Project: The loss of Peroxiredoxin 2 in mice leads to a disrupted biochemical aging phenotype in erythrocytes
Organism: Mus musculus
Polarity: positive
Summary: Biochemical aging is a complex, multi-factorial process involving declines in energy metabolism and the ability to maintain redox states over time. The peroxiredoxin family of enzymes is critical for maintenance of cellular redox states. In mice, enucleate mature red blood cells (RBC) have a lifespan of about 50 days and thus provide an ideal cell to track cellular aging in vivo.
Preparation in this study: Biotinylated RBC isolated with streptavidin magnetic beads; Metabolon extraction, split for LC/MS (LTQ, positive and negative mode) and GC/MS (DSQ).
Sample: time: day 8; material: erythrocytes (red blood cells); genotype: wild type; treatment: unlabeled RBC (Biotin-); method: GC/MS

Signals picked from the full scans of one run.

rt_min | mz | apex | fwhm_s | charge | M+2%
7.12 | 58.1 | 1.1e5 | 1 | - | -
7.12 | 281.2 | 9.9e4 | 3 | - | -
7.13 | 221.3 | 8.4e4 | 1 | - | -
7.13 | 96.3 | 8.7e4 | 1 | - | -
7.15 | 66.2 | 6.2e4 | 2 | - | -
7.18 | 267.1 | 7.7e4 | 1 | - | -
7.18 | 71.9 | 8.7e4 | 1 | - | -
7.18 | 223.1 | 6.8e4 | 1 | 1 | -
7.18 | 311.1 | 6.8e4 | 1 | - | -
7.18 | 315.2 | 6.4e4 | 1 | - | -
7.18 | 221.1 | 6.3e4 | 2 | - | -
7.18 | 89.1 | 9.8e4 | 1 | - | -
7.18 | 311.4 | 6.5e4 | 2 | - | -
7.19 | 281.2 | 1.4e5 | 1 | - | -
7.19 | 299.2 | 7.7e4 | 1 | - | -
7.20 | 86.2 | 1.9e5 | 1 | - | -
7.20 | 191.1 | 8.1e4 | 2 | - | -
7.20 | 206.4 | 1.5e5 | 1 | - | -
7.20 | 131.1 | 6.8e4 | 1 | - | -
7.21 | 85.9 | 6.4e4 | 1 | - | -
7.21 | 146.1 | 7.0e4 | 3 | - | -
7.25 | 282.2 | 3.0e5 | 1 | 1 | -
7.25 | 125.1 | 1.5e5 | 1 | - | -
7.25 | 72.2 | 1.2e5 | 2 | - | -
7.25 | 281.2 | 1.2e5 | 3 | - | -
7.25 | 77.1 | 2.1e5 | 2 | - | -
7.25 | 267.2 | 1.9e5 | 1 | 1 | 10
7.25 | 213.3 | 1.9e5 | 1 | - | -
7.25 | 56.1 | 1.7e5 | 1 | - | -
7.25 | 69.0 | 1.6e5 | 2 | - | -
7.25 | 140.1 | 1.1e5 | 1 | 1 | -
7.25 | 97.1 | 1.1e5 | 1 | - | -
7.25 | 98.2 | 9.1e4 | 1 | - | -
7.25 | 192.2 | 7.5e4 | 5 | - | -
7.25 | 68.0 | 6.9e4 | 2 | - | -
7.25 | 96.4 | 6.6e4 | 2 | - | -
7.25 | 214.3 | 6.5e4 | 1 | - | -
7.25 | 209.1 | 8.9e4 | 2 | - | -
7.25 | 104.1 | 7.2e4 | 1 | - | -
7.25 | 193.2 | 6.3e4 | 1 | - | -
7.26 | 96.1 | 7.9e4 | 2 | - | -
7.26 | 112.2 | 7.6e4 | 2 | - | -
7.27 | 111.9 | 9.5e4 | 2 | - | -
7.27 | 188.2 | 6.6e4 | 2 | - | -
7.28 | 58.1 | 1.4e5 | 1 | - | -
7.29 | 374.2 | 8.8e4 | 1 | 1 | -
7.30 | 373.2 | 1.7e5 | 1 | - | -
7.30 | 69.2 | 8.5e4 | 3 | - | -
7.30 | 132.9 | 6.6e4 | 2 | - | -
7.32 | 114.2 | 6.2e4 | 2 | - | -
7.32 | 149.1 | 7.6e4 | 3 | - | -
7.34 | 221.1 | 7.6e4 | 1 | - | -
7.35 | 76.0 | 9.1e4 | 4 | - | -
7.35 | 77.3 | 1.0e5 | 1 | - | -
7.35 | 65.5 | 6.5e4 | 1 | - | -
7.35 | 86.4 | 9.0e4 | 2 | - | -
7.35 | 205.9 | 8.5e4 | 2 | - | -
7.36 | 86.1 | 1.3e5 | 2 | - | -
7.38 | 281.1 | 1.0e5 | 4 | - | -
7.38 | 170.3 | 6.3e4 | 1 | - | -
7.39 | 244.3 | 2.7e5 | 1 | 1 | -
7.39 | 243.2 | 1.1e5 | 1 | - | -
7.40 | 146.3 | 9.4e4 | 3 | - | -
7.40 | 68.7 | 9.8e4 | 2 | - | -
7.41 | 124.5 | 9.7e4 | 2 | - | -
7.41 | 56.1 | 1.1e5 | 1 | - | -
7.41 | 96.1 | 7.9e4 | 2 | - | -
7.41 | 55.3 | 6.4e4 | 2 | - | -
7.42 | 125.4 | 2.5e5 | 2 | - | -
7.42 | 72.3 | 1.5e5 | 2 | - | -
7.42 | 149.1 | 6.9e4 | 5 | - | -
7.42 | 146.8 | 1.9e5 | 1 | - | -
7.43 | 192.0 | 7.8e4 | 2 | - | -
7.45 | 74.0 | 8.8e4 | 3 | - | -
7.46 | 191.1 | 1.0e5 | 2 | - | -
7.47 | 133.0 | 7.2e4 | 4 | - | -
7.48 | 55.2 | 6.3e4 | 1 | - | -
7.49 | 72.6 | 2.8e5 | 2 | - | -
7.49 | 170.1 | 8.2e4 | 1 | - | -
7.50 | 241.3 | 1.1e5 | 1 | 1 | -
7.51 | 146.5 | 1.7e5 | 1 | - | -
7.51 | 206.4 | 9.5e4 | 4 | - | -
7.51 | 66.1 | 6.3e4 | 1 | - | -
7.52 | 96.0 | 6.7e4 | 3 | - | -
7.52 | 190.7 | 7.1e4 | 2 | - | -
7.52 | 149.2 | 6.8e4 | 2 | - | -
7.57 | 67.2 | 6.7e4 | 1 | - | -
7.57 | 148.9 | 6.2e4 | 2 | - | -
7.59 | 205.8 | 6.3e4 | 2 | - | -
7.59 | 281.2 | 9.8e4 | 3 | - | -
7.60 | 96.1 | 6.4e4 | 2 | - | -
7.62 | 59.1 | 6.3e4 | 6 | - | -
7.62 | 86.2 | 7.6e4 | 3 | - | -
7.63 | 146.6 | 9.0e4 | 2 | - | -
7.65 | 209.1 | 8.1e4 | 4 | - | -
7.65 | 252.1 | 1.0e5 | 1 | - | -
7.65 | 192.1 | 7.9e4 | 1 | - | -
7.66 | 133.1 | 1.0e5 | 2 | - | -
7.66 | 146.3 | 9.1e4 | 3 | - | -
7.66 | 57.2 | 6.2e4 | 1 | - | -
